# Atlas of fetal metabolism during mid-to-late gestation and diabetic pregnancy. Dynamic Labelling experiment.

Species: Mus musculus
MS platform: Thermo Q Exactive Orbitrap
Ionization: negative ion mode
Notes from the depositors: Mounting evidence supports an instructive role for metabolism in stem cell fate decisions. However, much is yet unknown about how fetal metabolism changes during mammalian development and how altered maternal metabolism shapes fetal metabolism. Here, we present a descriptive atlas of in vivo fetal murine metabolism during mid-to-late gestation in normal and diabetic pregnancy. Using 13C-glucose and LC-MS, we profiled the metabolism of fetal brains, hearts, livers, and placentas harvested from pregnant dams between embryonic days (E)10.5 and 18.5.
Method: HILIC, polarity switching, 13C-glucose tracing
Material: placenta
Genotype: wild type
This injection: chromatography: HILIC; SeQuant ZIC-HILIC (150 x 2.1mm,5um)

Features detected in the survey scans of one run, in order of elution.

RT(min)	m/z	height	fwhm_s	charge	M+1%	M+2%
6.73	403.5534	1.7e5	25	-	-	-
6.73	404.9967	1.6e5	10	-	-	-
6.73	420.8842	1.5e5	13	-	-	-
6.73	378.8925	1.4e5	16	-	-	-
6.73	282.9729	1.3e5	13	-	-	-
6.73	442.8658	1.2e5	16	-	-	-
6.73	385.8948	1.2e5	16	-	-	-
6.73	385.1445	1.2e5	13	-	-	-
6.73	145.0651	1.1e5	25	-	-	-
6.73	319.0768	1.1e5	10	-	-	-
6.73	460.8377	1.1e5	13	-	-	-
6.73	727.0651	9.7e4	19	-	-	-
6.73	514.8054	9.6e4	13	-	-	-
6.73	232.0093	7.9e4	19	-	-	-
6.73	562.0333	7.8e4	13	-	-	-
6.73	303.9495	7.3e4	16	-	-	-
6.73	306.9526	6.2e4	16	-	-	-
6.73	498.8317	6.0e4	13	-	-	-
6.73	249.9813	4.8e4	26	-	-	-
6.73	263.8708	3.5e4	23	-	-	-
6.78	156.9504	1.9e5	88	-	-	-
6.78	239.0758	1.9e5	16	-	-	-
6.78	146.0572	1.7e5	28	-	-	-
6.78	165.0177	1.7e5	16	-	-	-
6.78	793.9765	1.5e5	16	-	-	-
6.78	73.5677	1.4e5	16	-	-	-
6.78	165.9895	1.4e5	19	-	-	-
6.78	101.0704	1.2e5	28	-	-	-
6.78	149.0438	9.4e4	19	-	-	-
6.78	107.0235	8.9e4	34	-	-	-
6.78	684.0808	6.6e4	16	-	-	-
6.78	184.0127	6.4e4	19	-	-	-
6.78	230.0060	4.7e4	13	-	-	-
6.78	100.9631	4.2e4	53	-	-	-
6.78	73.5665	4.0e4	13	-	-	-
6.78	235.1200	3.3e4	32	-	-	-
6.78	96.0075	3.2e4	26	-	-	-
6.83	91.0489	2.0e5	19	-	-	-
6.83	163.9772	1.9e5	19	-	-	-
6.83	301.8896	1.6e5	13	-	-	-
6.83	383.8350	1.6e5	10	-	-	-
6.83	145.0540	1.5e5	25	-	-	-
6.83	245.9232	1.3e5	13	-	-	-
6.83	207.9673	8.6e4	19	-	-	-
6.83	203.9068	7.1e4	47	-	-	-
6.83	186.9933	6.0e4	16	-	-	-
6.83	116.9536	5.1e4	63	-	-	-
6.83	102.9423	4.6e4	25	-	-	-
6.88	344.0299	1.9e5	13	-	-	-
6.88	310.1130	1.1e5	16	-	-	-
6.88	110.0067	8.8e4	25	-	-	-
6.88	128.9579	5.3e4	44	-	-	-
6.88	320.8212	5.2e4	41	-	-	-
6.94	412.0295	2.0e5	15	-	-	-
6.94	471.1025	1.5e5	12	-	-	-
6.94	215.0313	1.2e5	34	-	-	-
6.94	365.1335	8.7e4	28	-	-	-
6.94	221.0514	4.6e4	25	-	-	-
6.99	361.9048	2.0e5	12	-	-	-
6.99	459.8238	2.0e5	15	-	-	-
6.99	147.0415	1.9e5	12	-	-	-
6.99	330.9757	1.4e5	12	-	-	-
6.99	379.8762	1.3e5	12	-	-	-
6.99	281.9777	1.2e5	12	-	-	-
6.99	405.9800	1.2e5	12	-	-	-
6.99	267.9620	8.5e4	12	-	-	-
6.99	355.0307	6.4e4	12	-	-	-
6.99	509.0997	5.3e4	12	-	-	-
6.99	158.9684	4.1e4	31	-	-	-
6.99	82.0283	4.0e4	25	-	-	-
7.04	331.1438	2.1e5	28	-	-	-
7.04	390.9804	1.9e5	12	-	-	-
7.04	260.0221	1.7e5	12	-	-	-
7.04	352.0413	1.3e5	12	-	-	-
7.04	290.9067	1.3e5	22	-	-	-
7.04	74.0232	1.2e5	15	-	-	-
7.04	402.1625	1.1e5	15	-	-	-
7.04	337.0518	1.0e5	12	-	-	-
7.04	296.0364	4.8e4	31	-	-	-
7.04	228.9743	3.6e4	27	-	-	-
7.04	168.9892	3.5e4	18	-	-	-
7.09	321.1286	2.1e5	22	-	-	-
7.09	328.8623	1.6e5	22	-	-	-
7.09	308.9173	1.4e5	22	-	-	-
7.09	222.9765	1.3e5	18	-	-	-
7.09	356.0502	1.3e5	18	-	-	-
7.09	264.9275	1.1e5	22	-	-	-
7.09	298.1124	8.9e4	25	-	-	-
7.09	372.1280	8.1e4	25	-	-	-
7.09	302.0997	7.6e4	15	-	-	-
7.09	277.0365	7.4e4	12	-	-	-
7.09	230.9428	7.3e4	18	-	-	-
7.09	174.9761	6.4e4	15	-	-	-
7.09	304.1137	6.3e4	28	-	-	-
7.09	178.9500	5.5e4	15	-	-	-
7.09	291.9531	5.0e4	12	-	-	-
7.09	384.8283	4.9e4	18	-	-	-
7.09	300.0835	4.7e4	18	-	-	-
7.09	217.0283	4.4e4	25	-	-	-
7.09	219.0025	4.4e4	15	-	-	-
7.09	156.9892	4.2e4	31	-	-	-
7.09	130.9969	4.1e4	40	-	-	-
7.14	270.9615	2.0e5	22	-	-	-
7.14	307.9270	1.9e5	18	-	-	-
7.14	186.0271	1.8e5	18	-	-	-
7.14	185.0747	1.7e5	34	-	-	-
7.14	168.9528	1.7e5	25	-	-	-
7.14	286.8521	1.6e5	15	-	-	-
7.14	181.0256	1.6e5	18	-	-	-
7.14	225.9812	1.5e5	18	-	-	-
7.14	92.0329	1.4e5	40	-	-	-
7.14	204.9062	1.4e5	9	-	-	-
7.14	294.0944	1.3e5	25	-	-	-
7.14	361.8950	1.3e5	18	-	-	-
7.14	366.1070	1.3e5	28	-	-	-
7.14	119.0333	1.2e5	44	-	-	-
7.14	118.0395	1.2e5	40	-	-	-
7.14	405.8843	1.1e5	15	-	-	-
7.14	307.9695	1.1e5	28	-	-	-
7.14	283.1123	1.0e5	12	-	-	-
7.14	124.9993	1.0e5	18	-	-	-
7.14	252.9507	9.6e4	18	-	-	-
7.14	217.0816	9.6e4	15	-	-	-
7.14	359.9751	9.1e4	15	-	-	-
7.14	345.9210	8.5e4	18	-	-	-
7.14	143.0333	8.5e4	40	-	-	-
7.14	346.8728	8.2e4	22	-	-	-
7.14	262.9289	7.8e4	15	-	-	-
7.14	428.1067	7.4e4	12	-	-	-
7.14	379.1438	6.9e4	22	-	-	-
7.14	367.9288	6.9e4	12	-	-	-
7.14	167.0098	6.5e4	15	-	-	-
7.14	209.0288	6.4e4	18	-	-	-
7.14	270.8782	5.5e4	19	-	-	-
7.14	269.9714	5.5e4	12	-	-	-
7.14	312.8885	4.9e4	15	-	-	-
7.14	240.0379	4.6e4	12	-	-	-
7.14	160.9397	4.6e4	15	-	-	-
7.14	176.9343	4.1e4	31	-	-	-
7.14	167.0640	3.9e4	28	-	-	-
7.19	224.9728	2.0e5	15	-	-	-
7.19	124.0084	1.7e5	18	-	-	-
7.19	290.1176	1.4e5	21	-	-	-
7.19	316.1444	1.2e5	12	-	-	-
7.19	169.0061	1.1e5	18	-	-	-
7.19	469.0869	9.9e4	12	-	-	-
7.19	187.1072	8.3e4	22	-	-	-
7.19	328.0357	7.4e4	15	-	-	-
7.19	349.1599	6.1e4	25	-	-	-
7.19	266.0358	5.9e4	15	-	-	-
7.19	294.0497	4.7e4	40	-	-	-
7.19	170.1000	4.0e4	79	-	-	-
7.19	246.9547	3.8e4	12	-	-	-
7.24	301.0542	2.0e5	16	-	-	-
7.24	307.1133	1.9e5	22	-	-	-
7.24	169.0602	1.4e5	12	-	-	-
7.24	284.9940	1.1e5	12	-	-	-
7.24	250.0482	1.1e5	12	-	-	-
7.24	195.0398	1.1e5	16	-	-	-
7.24	213.0504	8.8e4	16	-	-	-
7.24	139.0497	8.8e4	16	-	-	-
7.24	160.0057	8.5e4	19	-	-	-
7.24	125.0704	6.6e4	12	-	-	-
7.24	86.0232	5.4e4	85	-	-	-
7.24	307.0783	4.5e4	13	-	-	-
7.29	291.9231	2.1e5	13	-	-	-
7.29	353.0504	1.9e5	9	-	-	-
7.29	317.0376	1.8e5	16	-	-	-
7.29	188.1025	1.8e5	22	-	-	-
7.29	168.0415	1.6e5	31	-	-	-
7.29	150.9929	1.4e5	16	-	-	-
7.29	227.9493	1.4e5	13	-	-	-
7.29	135.0387	1.3e5	13	-	-	-
7.29	145.0966	1.1e5	24	-	-	-
7.29	142.0494	1.1e5	13	-	-	-
7.29	363.8630	9.4e4	13	-	-	-
7.29	309.8949	9.4e4	13	-	-	-
7.29	213.0156	7.8e4	24	-	-	-
7.29	260.8962	6.8e4	25	-	-	-
7.29	133.0259	5.9e4	16	-	-	-
7.29	166.0259	5.2e4	19	-	-	-
7.29	159.0283	4.9e4	19	-	-	-
7.29	283.1036	4.2e4	19	-	-	-
7.29	259.1400	4.1e4	19	-	-	-
7.29	277.9777	3.8e4	22	-	-	-
7.29	429.8343	2.8e4	28	-	-	-
7.35	196.9244	1.7e5	28	-	-	-
7.35	367.0658	1.6e5	16	-	-	-
7.35	156.0285	1.4e5	12	-	-	-
7.35	343.0892	1.2e5	12	-	-	-
7.35	264.1076	1.0e5	27	-	-	-
7.35	410.0967	8.1e4	16	-	-	-
7.35	72.0076	7.4e4	34	-	-	-
7.35	202.1183	6.3e4	16	-	-	-
7.35	152.9344	6.3e4	28	-	-	-
7.35	343.9093	4.1e4	25	-	-	-
7.35	195.0049	3.5e4	25	-	-	-
7.35	145.0496	3.4e4	22	-	-	-
7.35	261.9643	3.1e4	19	-	-	-
7.35	225.0635	3.0e4	28	-	-	-
